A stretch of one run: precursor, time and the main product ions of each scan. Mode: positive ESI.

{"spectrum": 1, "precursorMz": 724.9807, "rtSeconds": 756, "productMz": [382.830, 446.870, 531.057, 534.766, 535.931, 602.026, 637.952, 645.733, 654.771, 663.946, 676.197, 683.962, 685.955, 701.968, 702.958, 703.968, 711.976, 713.953], "rel": [11, 13, 12, 12, 11, 22, 12, 14, 12, 11, 12, 21, 11, 100, 23, 23, 27, 20]}

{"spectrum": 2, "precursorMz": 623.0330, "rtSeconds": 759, "productMz": [269.939, 274.940, 289.954, 329.964, 331.960, 351.961, 352.953, 371.968, 393.970, 413.982, 415.977, 455.992, 475.993, 477.993, 540.006, 541.012, 558.016, 623.035], "rel": [10, 12, 13, 13, 13, 14, 9, 10, 19, 11, 12, 21, 21, 31, 87, 11, 32, 100]}

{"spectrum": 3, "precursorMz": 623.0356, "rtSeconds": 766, "productMz": [227.932, 245.940, 269.937, 287.947, 289.951, 311.950, 329.967, 351.969, 393.973, 413.979, 415.971, 455.992, 475.995, 477.991, 540.008, 541.008, 558.016, 623.035], "rel": [10, 13, 9, 10, 10, 10, 9, 9, 34, 12, 13, 16, 27, 35, 91, 12, 21, 100]}

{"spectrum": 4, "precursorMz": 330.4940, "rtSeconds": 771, "productMz": [207.893, 209.884, 227.886, 228.886, 237.886, 238.882, 244.905, 245.897, 246.902, 249.899, 250.907, 263.907, 264.910, 265.903, 278.986, 281.919, 286.925, 313.872], "rel": [7, 10, 25, 10, 21, 8, 7, 11, 8, 7, 9, 100, 22, 7, 7, 9, 12, 7]}

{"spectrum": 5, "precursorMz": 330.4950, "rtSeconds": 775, "productMz": [209.880, 227.886, 228.893, 236.883, 237.884, 245.901, 247.887, 255.897, 263.015, 263.907, 264.906, 266.905, 268.905, 275.335, 281.920, 287.912, 290.905, 296.940], "rel": [16, 27, 6, 6, 25, 20, 7, 8, 6, 100, 12, 6, 6, 6, 8, 12, 10, 6]}

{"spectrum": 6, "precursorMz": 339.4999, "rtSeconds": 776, "productMz": [245.125, 245.874, 258.941, 260.897, 275.896, 275.970, 276.909, 278.900, 293.053, 294.918, 295.910, 296.918, 302.946, 307.899, 312.926, 313.944, 316.931, 317.956], "rel": [22, 29, 69, 25, 23, 24, 52, 26, 22, 70, 35, 100, 24, 27, 42, 32, 29, 30]}

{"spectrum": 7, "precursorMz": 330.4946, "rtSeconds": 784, "productMz": [203.933, 209.869, 227.888, 228.891, 237.883, 240.902, 245.893, 251.906, 255.896, 261.916, 263.907, 264.906, 265.915, 266.907, 281.907, 288.917, 294.912, 299.907], "rel": [9, 9, 24, 7, 43, 7, 35, 10, 8, 7, 100, 20, 18, 9, 18, 9, 9, 8]}

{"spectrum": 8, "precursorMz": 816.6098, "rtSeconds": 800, "productMz": [184.077, 257.186, 353.264, 427.241, 534.338, 538.263, 539.260, 546.803, 567.871, 589.498, 591.499, 599.798, 639.592, 767.507, 798.604, 799.601, 814.609, 816.603], "rel": [82, 25, 40, 21, 26, 34, 28, 23, 24, 31, 95, 25, 26, 26, 36, 36, 100, 41]}

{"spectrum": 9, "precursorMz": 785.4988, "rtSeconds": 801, "productMz": [195.007, 319.219, 320.240, 335.183, 365.226, 524.497, 535.316, 574.789, 595.451, 611.461, 612.474, 613.478, 614.473, 615.497, 708.365, 768.503, 769.497, 783.493], "rel": [31, 19, 17, 17, 17, 17, 22, 19, 30, 57, 23, 100, 42, 40, 18, 17, 39, 42]}

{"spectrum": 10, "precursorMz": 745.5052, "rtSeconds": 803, "productMz": [147.114, 195.006, 263.226, 311.256, 313.279, 532.366, 557.332, 563.493, 573.487, 574.494, 575.503, 576.512, 577.515, 588.765, 741.662, 742.459, 742.683, 743.447], "rel": [14, 16, 17, 40, 27, 18, 14, 13, 100, 67, 92, 34, 57, 13, 13, 12, 19, 19]}

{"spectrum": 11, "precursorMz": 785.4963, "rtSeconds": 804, "productMz": [184.072, 195.004, 261.230, 313.288, 413.246, 575.491, 584.885, 611.470, 613.478, 614.487, 615.495, 616.502, 699.531, 769.504, 770.483, 782.476, 783.485, 785.503], "rel": [22, 46, 15, 24, 21, 29, 16, 57, 100, 59, 60, 28, 16, 29, 23, 21, 35, 78]}

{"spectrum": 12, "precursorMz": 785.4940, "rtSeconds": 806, "productMz": [184.070, 195.000, 313.262, 335.253, 443.199, 547.399, 575.513, 611.459, 612.471, 613.484, 614.487, 615.509, 718.684, 767.504, 769.487, 783.287, 783.457, 785.497], "rel": [45, 27, 28, 23, 26, 24, 34, 54, 30, 100, 67, 53, 27, 37, 25, 23, 42, 48]}

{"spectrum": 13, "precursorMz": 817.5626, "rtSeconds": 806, "productMz": [184.076, 313.274, 314.290, 465.225, 494.268, 537.252, 538.258, 539.266, 540.271, 541.265, 591.501, 592.504, 633.543, 798.591, 814.600, 814.940, 815.553, 817.563], "rel": [11, 2, 2, 8, 3, 94, 51, 64, 19, 4, 12, 7, 2, 7, 6, 3, 100, 90]}

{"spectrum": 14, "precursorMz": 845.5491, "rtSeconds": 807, "productMz": [450.245, 491.198, 523.273, 536.241, 549.246, 565.242, 566.261, 568.265, 571.235, 605.304, 617.510, 618.519, 619.531, 661.528, 841.501, 842.486, 843.540, 845.560], "rel": [20, 21, 34, 18, 25, 23, 20, 28, 21, 20, 43, 28, 75, 18, 26, 26, 78, 100]}

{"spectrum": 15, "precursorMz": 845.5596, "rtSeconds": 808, "productMz": [500.970, 521.256, 523.264, 549.256, 550.232, 564.238, 565.238, 566.246, 567.259, 568.264, 571.222, 607.307, 617.515, 618.515, 619.528, 621.534, 843.538, 845.558], "rel": [14, 15, 20, 40, 14, 17, 28, 14, 77, 23, 42, 15, 41, 15, 39, 15, 19, 100]}

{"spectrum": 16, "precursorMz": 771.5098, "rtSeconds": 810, "productMz": [195.005, 495.847, 500.186, 574.483, 575.488, 577.515, 597.498, 645.863, 669.155, 695.446, 701.815, 743.260, 766.907, 768.508, 769.506, 769.671, 769.779, 771.514], "rel": [33, 24, 28, 26, 37, 54, 28, 24, 27, 28, 28, 31, 32, 65, 78, 26, 25, 100]}

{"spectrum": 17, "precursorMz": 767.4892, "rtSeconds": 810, "productMz": [195.004, 236.151, 416.232, 457.233, 482.394, 483.389, 500.400, 501.410, 513.327, 530.778, 573.491, 577.527, 587.296, 709.485, 764.644, 765.495, 765.642, 765.909], "rel": [41, 15, 14, 19, 17, 19, 46, 22, 15, 17, 53, 16, 14, 15, 100, 23, 42, 17]}

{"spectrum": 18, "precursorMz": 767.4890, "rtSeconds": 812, "productMz": [195.005, 236.146, 245.045, 299.192, 337.299, 489.258, 500.390, 502.384, 573.482, 575.497, 592.507, 746.479, 764.446, 764.637, 765.005, 765.468, 765.651, 767.490], "rel": [26, 34, 17, 19, 17, 18, 46, 20, 33, 27, 32, 18, 21, 100, 24, 31, 50, 54]}

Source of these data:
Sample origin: Cyanobacteria
Mass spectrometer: microTOF LC
Preparation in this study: Crude extracts and 75% and 100% MeOH fractions after C8 chromatography; analysed by LC-MS on a microTOF LC instrument.
Method: microTOF LC
Setting: freshwater
Material: culture extract
Title: Freshwater Cyanobacteria Crudes and Fractions University of Hawaii at Manoa
MassIVE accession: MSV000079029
